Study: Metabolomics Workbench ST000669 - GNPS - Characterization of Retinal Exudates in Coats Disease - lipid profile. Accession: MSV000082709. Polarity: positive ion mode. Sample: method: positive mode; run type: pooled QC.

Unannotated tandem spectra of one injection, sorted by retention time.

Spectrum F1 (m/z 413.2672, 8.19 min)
162.9497;1%, 301.1396;12%, 413.2690;100%

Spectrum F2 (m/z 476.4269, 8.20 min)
107.0491;44%, 107.0599;11%, 108.0515;19%, 149.0578;100%, 150.0637;63%, 163.1185;9%, 167.0681;22%, 168.0708;18%, 168.0777;9%, 205.1176;8%, 211.1296;5%, 419.3614;44%, 420.3514;94%, 420.3763;22%, 446.3309;8%, 459.2708;77%

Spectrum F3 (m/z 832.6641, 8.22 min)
184.0712;7%, 185.0720;1%, 448.3542;2%, 597.4938;1%, 612.5967;3%, 630.6123;4%, 649.5127;7%, 772.6092;1%, 773.5193;11%, 773.5911;1%, 774.6038;1%, 774.6306;6%, 774.6622;3%, 792.5381;2%, 797.6660;3%, 803.1176;8%, 803.6363;2%, 814.6706;1%, 815.6719;1%, 827.6903;1%, 830.0075;2%, 832.6607;100%

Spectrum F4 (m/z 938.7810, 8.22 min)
149.0230;18%, 167.0334;7%, 279.1603;9%, 391.2838;100%, 419.3538;19%, 475.4159;36%, 531.4757;8%, 548.5033;41%, 938.7932;10%

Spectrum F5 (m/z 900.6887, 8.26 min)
184.0738;14%, 813.6843;19%, 900.6812;100%

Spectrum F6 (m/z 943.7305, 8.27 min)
413.2665;100%, 553.4579;33%, 943.7418;74%

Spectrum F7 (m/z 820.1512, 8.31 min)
184.0742;3%, 503.3360;1%, 586.6058;1%, 606.5770;1%, 612.5704;2%, 613.6013;1%, 630.6147;4%, 636.6262;3%, 636.6415;1%, 637.6048;1%, 760.6207;9%, 761.6043;3%, 762.5959;4%, 790.5884;2%, 790.6204;3%, 802.6976;1%, 815.6679;5%, 815.7020;2%, 817.5272;2%, 820.1543;100%

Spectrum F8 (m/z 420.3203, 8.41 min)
107.0510;2%, 162.9439;17%, 264.2678;3%, 281.0050;19%, 297.0033;7%, 313.0033;34%, 325.0275;14%, 355.0785;14%, 403.1476;17%, 411.3203;48%, 420.3219;100%

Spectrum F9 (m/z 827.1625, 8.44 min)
184.0735;40%, 493.3945;2%, 646.6555;2%, 797.6265;4%, 808.7134;4%, 809.6925;2%, 823.6691;2%, 827.1623;100%

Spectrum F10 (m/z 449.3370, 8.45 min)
59.0624;100%, 419.3108;4%, 449.3389;92%

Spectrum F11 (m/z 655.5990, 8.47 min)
59.0622;20%, 264.2677;6%, 355.2772;9%, 381.3079;24%, 382.3044;7%, 437.3644;10%, 466.4019;8%, 526.2000;6%, 550.4955;32%, 578.5178;6%, 619.6140;3%, 637.6359;52%, 655.5909;100%

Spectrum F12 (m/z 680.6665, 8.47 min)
59.0622;15%, 379.2834;1%, 381.3023;5%, 383.3166;11%, 407.3147;8%, 409.3291;2%, 435.3445;2%, 463.3763;2%, 491.4090;2%, 493.4344;2%, 495.2704;3%, 519.4395;4%, 547.4726;3%, 551.3326;4%, 575.5026;9%, 603.5270;2%, 604.6046;5%, 607.3943;4%, 622.5995;2%, 663.4557;14%, 663.5629;2%, 680.6635;100%

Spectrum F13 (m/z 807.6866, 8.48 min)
59.0623;2%, 184.0749;7%, 185.0752;1%, 458.0582;1%, 624.4998;3%, 624.5447;5%, 624.5945;2%, 624.6351;5%, 747.6190;3%, 748.4933;3%, 748.5734;9%, 748.6197;15%, 749.6241;2%, 749.6404;3%, 807.6855;100%

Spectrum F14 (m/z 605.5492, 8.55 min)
81.0706;3%, 88.1143;2%, 121.1035;3%, 236.2370;4%, 237.2349;1%, 264.2713;10%, 265.2713;9%, 283.2815;2%, 605.5521;100%

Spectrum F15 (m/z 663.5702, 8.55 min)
278.2848;26%, 279.2879;47%, 295.2274;6%, 296.2985;5%, 297.2972;6%, 369.3531;22%, 495.2650;16%, 551.3138;5%, 607.4000;14%, 627.6093;9%, 627.6299;5%, 644.6318;4%, 645.5298;10%, 645.5984;14%, 645.6380;100%, 663.5651;30%

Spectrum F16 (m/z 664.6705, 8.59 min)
59.0624;12%, 278.2835;5%, 279.2957;6%, 280.2985;2%, 311.2992;2%, 369.3438;6%, 496.2574;1%, 496.2784;3%, 552.3422;6%, 606.6234;3%, 608.4070;6%, 628.6206;3%, 629.5073;1%, 629.5349;6%, 629.5582;7%, 629.6259;2%, 646.6376;27%, 647.5503;7%, 647.6749;11%, 664.6679;100%

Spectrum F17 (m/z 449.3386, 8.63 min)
59.0624;100%, 419.8126;6%, 428.8338;5%, 449.3429;84%

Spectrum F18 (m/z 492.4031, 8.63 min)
102.1280;100%, 251.0461;11%, 307.1116;13%, 363.1509;16%, 363.1700;5%, 363.1835;9%, 411.0997;9%, 419.2322;10%, 475.1877;13%, 475.2941;44%, 492.4049;38%

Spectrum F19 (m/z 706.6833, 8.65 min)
59.0627;12%, 184.0751;1%, 261.2198;1%, 264.2693;2%, 385.3447;4%, 407.3148;2%, 409.3327;4%, 411.3486;3%, 433.3228;1%, 433.3399;1%, 435.3558;1%, 463.3787;1%, 519.4449;1%, 545.4656;1%, 547.4790;3%, 573.4839;1%, 601.5278;2%, 630.6171;4%, 647.5511;1%, 671.5564;2%, 689.5604;1%, 706.6786;100%

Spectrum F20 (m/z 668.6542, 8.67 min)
264.2741;2%, 265.2552;2%, 282.2765;5%, 300.2913;4%, 318.3094;2%, 368.3786;3%, 369.3351;4%, 563.5041;4%, 632.6371;7%, 633.5817;28%, 650.6502;47%, 658.6096;3%, 668.6559;100%

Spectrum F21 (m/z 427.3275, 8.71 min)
162.9473;10%, 180.9785;3%, 184.0766;2%, 240.0290;1%, 264.2709;14%, 295.2005;6%, 397.3060;1%, 412.3257;4%, 418.3040;1%, 418.3286;19%, 427.3296;100%

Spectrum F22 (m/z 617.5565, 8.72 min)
59.0597;64%, 59.0667;35%, 370.3658;100%

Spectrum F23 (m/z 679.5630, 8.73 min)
59.0633;8%, 201.1642;5%, 203.1699;7%, 293.2141;33%, 311.2254;19%, 369.3511;100%, 679.5663;26%

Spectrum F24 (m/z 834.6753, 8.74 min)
184.0739;6%, 392.3816;1%, 518.8678;2%, 519.4442;1%, 521.4529;1%, 535.4244;2%, 543.4432;1%, 571.4748;1%, 614.6322;4%, 632.6232;3%, 632.6434;1%, 633.6342;2%, 651.5400;1%, 775.4992;2%, 775.5251;3%, 775.5948;2%, 776.6525;2%, 794.5735;2%, 799.6602;2%, 799.6928;4%, 805.1365;7%, 834.6769;100%

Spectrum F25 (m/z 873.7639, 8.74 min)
184.0720;23%, 786.6076;5%, 815.6991;100%

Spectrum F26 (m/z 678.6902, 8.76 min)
59.0622;19%, 129.1040;1%, 177.1147;1%, 184.0751;1%, 280.2884;1%, 369.3533;9%, 379.3182;5%, 381.3416;2%, 580.5305;6%, 620.6430;4%, 633.6539;2%, 643.4036;1%, 643.5622;21%, 660.6279;4%, 660.6381;1%, 660.6560;6%, 661.4361;1%, 678.6842;100%

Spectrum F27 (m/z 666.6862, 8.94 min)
59.0631;76%, 155.0660;11%, 217.1092;17%, 283.2689;14%, 311.2876;34%, 311.3025;15%, 339.2896;10%, 369.3575;71%, 554.3427;7%, 630.6341;7%, 631.5612;29%, 648.6365;100%, 648.6541;70%, 648.6757;82%, 649.3093;62%, 649.3250;28%, 649.5571;22%, 649.5845;29%, 656.6441;66%

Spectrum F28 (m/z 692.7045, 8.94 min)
59.0623;11%, 59.0881;1%, 264.2677;2%, 307.2623;1%, 339.2870;3%, 517.4675;5%, 577.5048;1%, 657.5504;3%, 657.5732;4%, 657.6021;3%, 674.6317;4%, 692.6996;100%

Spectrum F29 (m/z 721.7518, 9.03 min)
59.0620;70%, 88.1124;49%, 313.1428;4%, 369.3471;29%, 369.3606;9%, 370.3564;42%, 397.2816;4%, 424.3895;4%, 580.5426;20%, 634.6505;15%, 653.6461;10%, 686.5721;12%, 686.6288;15%, 703.6744;6%, 721.7565;100%

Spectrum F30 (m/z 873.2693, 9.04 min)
59.0618;7%, 184.0743;6%, 772.6346;1%, 786.5964;20%, 786.6466;1%, 814.5368;1%, 814.6053;1%, 815.6449;2%, 815.6962;13%, 818.7112;1%, 838.7269;2%, 873.2681;100%

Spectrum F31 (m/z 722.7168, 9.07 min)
59.0630;20%, 88.1128;4%, 369.3494;7%, 423.3526;3%, 425.3611;8%, 439.3818;1%, 449.3688;2%, 451.3760;2%, 463.3847;3%, 477.3993;2%, 491.4168;2%, 493.4342;2%, 505.4313;2%, 547.4709;2%, 561.4860;5%, 575.5056;3%, 607.5729;5%, 646.6580;4%, 704.6960;3%, 705.4846;4%, 720.4277;2%, 722.7130;100%

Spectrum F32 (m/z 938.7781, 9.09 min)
311.2370;4%, 575.5005;11%, 576.5107;4%, 577.5146;4%, 601.5176;25%, 621.4838;5%, 623.5027;9%, 647.5021;6%, 880.7031;4%, 903.7398;91%, 938.7654;100%

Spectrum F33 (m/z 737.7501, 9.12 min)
59.0615;5%, 88.1122;34%, 264.2682;5%, 367.2264;3%, 368.2271;4%, 369.2358;6%, 432.2837;2%, 439.3732;3%, 450.2930;2%, 520.4394;10%, 579.5142;3%, 579.5482;3%, 632.6328;14%, 646.6511;4%, 650.6456;12%, 684.5682;2%, 684.5891;2%, 702.5450;2%, 702.5853;12%, 720.5742;2%, 735.2993;2%, 737.7461;100%

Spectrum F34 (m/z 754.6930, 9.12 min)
88.0773;2%, 88.1129;34%, 89.1167;2%, 102.1263;2%, 495.4298;4%, 523.4578;6%, 523.4836;6%, 551.4987;6%, 613.5488;1%, 672.6237;2%, 713.3841;5%, 754.6902;100%

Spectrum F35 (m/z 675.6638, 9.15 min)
360.3529;27%, 640.6292;100%, 675.6567;15%

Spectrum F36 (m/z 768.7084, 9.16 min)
88.1120;27%, 102.1267;98%, 125.0009;9%, 184.0739;100%, 579.5256;18%, 627.5388;35%, 686.6364;10%, 686.6614;10%, 709.5365;15%, 735.5778;20%

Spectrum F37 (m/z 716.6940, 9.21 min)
59.0624;42%, 716.6921;100%

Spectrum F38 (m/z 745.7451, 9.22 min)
88.1126;100%, 745.7385;83%

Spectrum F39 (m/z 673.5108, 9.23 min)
303.2364;9%, 304.2362;5%, 358.3391;18%, 368.3481;6%, 369.3536;39%, 370.3563;76%, 371.3607;51%, 638.5826;5%, 638.6181;100%, 656.6459;6%, 673.5111;8%

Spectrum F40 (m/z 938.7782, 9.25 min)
575.5028;15%, 577.5189;34%, 601.5188;31%, 603.5388;13%, 621.4874;13%, 623.5068;9%, 647.5070;6%, 903.7461;100%, 921.7490;5%, 938.7802;98%

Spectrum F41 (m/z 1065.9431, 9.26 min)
149.0236;14%, 167.0350;5%, 279.1593;8%, 360.3517;5%, 391.2852;100%, 640.6284;75%, 658.6393;4%, 675.6640;28%, 1065.9436;27%

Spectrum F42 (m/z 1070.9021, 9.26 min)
413.2675;99%, 663.4553;5%, 680.6227;100%, 1070.8892;99%

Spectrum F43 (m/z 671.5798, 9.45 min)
161.1320;6%, 203.1826;3%, 285.2417;7%, 303.2453;11%, 367.3336;5%, 369.3523;66%, 636.5914;3%, 671.5862;100%

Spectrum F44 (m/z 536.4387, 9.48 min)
133.0988;13%, 141.0760;7%, 145.1032;5%, 157.1009;14%, 159.1136;5%, 173.1313;7%, 175.1437;9%, 182.1063;4%, 195.1191;10%, 199.1447;4%, 211.1418;13%, 226.1742;7%, 233.1251;7%, 247.1483;5%, 269.2281;7%, 281.0514;17%, 444.3813;9%, 467.3558;19%, 476.3153;16%, 501.5003;13%, 519.1340;30%, 536.4346;100%

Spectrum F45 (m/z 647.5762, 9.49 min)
95.0844;1%, 111.1094;1%, 151.1467;1%, 161.1312;2%, 171.1146;1%, 189.1671;1%, 201.1744;1%, 233.2160;1%, 257.1567;1%, 263.2420;2%, 279.2310;7%, 359.2945;3%, 367.3474;2%, 369.3515;21%, 371.2972;6%, 385.3192;3%, 385.3600;3%, 392.2910;2%, 645.4965;2%, 647.5679;100%

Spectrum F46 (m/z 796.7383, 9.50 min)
88.1141;5%, 102.1287;39%, 184.0734;45%, 185.0761;4%, 197.0767;4%, 523.4843;9%, 537.4728;7%, 737.4416;4%, 737.5585;5%, 747.4680;5%, 779.6516;4%, 796.7407;100%

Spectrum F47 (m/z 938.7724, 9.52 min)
309.2220;4%, 575.5010;4%, 575.5214;2%, 577.5209;27%, 591.5098;2%, 601.5270;3%, 603.5329;9%, 617.5168;4%, 619.4839;2%, 621.4987;2%, 623.4908;2%, 625.5099;2%, 637.4919;3%, 639.4969;13%, 647.5054;3%, 665.5145;7%, 837.6282;2%, 851.6583;3%, 880.7147;8%, 903.7443;26%, 921.7501;38%, 938.7692;100%

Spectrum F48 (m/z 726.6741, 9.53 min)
88.1124;33%, 439.3784;25%, 453.3940;84%, 467.4066;96%, 481.4268;88%, 495.4191;5%, 495.4406;17%, 509.4590;100%, 523.4650;8%, 537.4894;54%, 565.5202;10%, 724.5909;4%

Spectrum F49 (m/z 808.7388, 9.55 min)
88.1126;31%, 184.0736;13%, 523.4553;3%, 523.4824;3%, 535.4302;2%, 549.4896;11%, 551.5068;7%, 577.5188;28%, 603.5401;2%, 605.5485;1%, 625.5124;4%, 749.5045;13%, 808.7311;100%

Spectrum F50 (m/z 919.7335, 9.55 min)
261.2205;2%, 599.4986;3%, 600.5048;6%, 601.5217;4%, 602.5214;9%, 604.5358;4%, 605.5516;3%, 606.5571;4%, 866.7724;2%, 884.7800;47%, 919.7332;100%

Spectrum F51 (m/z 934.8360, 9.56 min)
88.1131;9%, 337.2729;5%, 339.2891;5%, 599.5075;3%, 613.4818;9%, 621.4858;4%, 623.5043;75%, 625.5017;8%, 625.5240;16%, 633.5040;3%, 637.4860;3%, 917.7164;28%, 934.8285;100%

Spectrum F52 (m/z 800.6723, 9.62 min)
161.1322;4%, 184.0716;3%, 392.2822;2%, 501.3907;12%, 527.4074;16%, 577.5161;54%, 795.6399;3%, 800.6751;100%

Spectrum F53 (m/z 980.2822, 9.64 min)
147.0648;1%, 207.0350;1%, 221.0852;3%, 281.0515;7%, 291.2323;2%, 295.1045;2%, 299.0632;1%, 341.0206;3%, 355.0717;7%, 369.1241;1%, 415.0374;2%, 429.0901;11%, 503.1092;9%, 655.4987;2%, 963.2503;1%, 963.7281;15%, 980.2769;100%

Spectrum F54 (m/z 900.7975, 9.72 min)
102.1280;100%, 184.0720;17%, 595.4806;6%, 596.7604;7%, 597.4800;10%, 599.5084;6%, 603.5221;6%, 606.5537;7%, 612.8847;10%, 621.4622;6%, 775.5335;6%, 812.6208;8%, 813.6224;41%, 813.6846;29%, 823.6065;6%, 840.6552;11%, 841.6085;21%, 865.7222;16%, 883.7026;13%, 883.7500;14%, 883.7914;12%, 897.8184;12%

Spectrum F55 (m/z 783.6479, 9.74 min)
59.0617;2%, 124.9965;1%, 184.0724;12%, 185.0762;2%, 479.4054;1%, 505.4214;1%, 513.3687;1%, 529.4120;1%, 551.4847;1%, 552.4894;1%, 552.5182;1%, 599.4885;1%, 724.4856;1%, 783.6430;100%

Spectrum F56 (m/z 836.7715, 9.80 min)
88.1131;34%, 523.4708;3%, 549.4882;8%, 551.5074;4%, 577.5164;29%, 605.5526;3%, 777.5653;1%, 836.7616;100%

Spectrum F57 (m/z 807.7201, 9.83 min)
59.0624;13%, 184.0725;5%, 509.4612;1%, 548.4655;1%, 573.4931;1%, 747.5593;1%, 748.5591;1%, 772.6535;1%, 772.7051;1%, 790.6859;1%, 797.6384;3%, 797.6794;1%, 805.1484;1%, 807.7174;100%

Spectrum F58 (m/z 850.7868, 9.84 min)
88.1108;2%, 102.1276;35%, 184.0725;8%, 547.3437;2%, 563.4984;2%, 577.5314;2%, 591.5394;2%, 763.6001;12%, 791.5958;3%, 799.6426;2%, 815.6482;2%, 815.6707;11%, 817.6156;1%, 817.6512;4%, 832.8226;2%, 833.6273;3%, 833.6655;3%, 833.6985;3%, 847.9731;4%, 850.7794;100%

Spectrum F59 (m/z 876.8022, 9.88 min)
102.1284;42%, 184.0744;6%, 603.5040;2%, 789.6158;6%, 789.6599;2%, 876.7926;100%

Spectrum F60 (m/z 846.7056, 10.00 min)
545.4571;8%, 546.4581;23%, 547.4680;47%, 548.4753;79%, 549.4797;100%, 550.4915;45%, 551.4949;45%, 571.4715;8%, 572.4737;26%, 573.4811;42%, 574.4921;36%, 575.4963;45%, 576.5082;10%, 577.5079;12%, 599.5041;10%, 600.5076;46%, 601.5103;69%, 602.5221;7%, 603.5244;12%, 759.5727;6%, 811.7084;11%, 829.7186;70%

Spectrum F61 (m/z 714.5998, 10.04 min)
367.3369;13%, 369.3519;100%, 385.3456;8%, 714.6024;37%

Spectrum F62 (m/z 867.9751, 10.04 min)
88.1123;100%, 89.1172;23%, 184.0726;20%, 523.4649;39%, 535.4666;41%, 547.4720;55%, 549.4890;41%, 551.4995;23%, 561.4905;30%, 563.7913;33%, 565.8080;36%, 571.4669;44%, 573.4777;56%, 575.4977;33%, 579.5202;47%, 595.4562;16%, 597.4677;26%, 601.5264;42%, 612.8860;44%, 766.5582;29%, 850.7045;15%, 850.7704;19%

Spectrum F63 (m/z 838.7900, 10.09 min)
88.1130;100%, 184.0729;9%, 185.0729;6%, 523.4716;6%, 551.4998;34%, 579.5211;11%, 761.5042;8%, 779.6082;5%
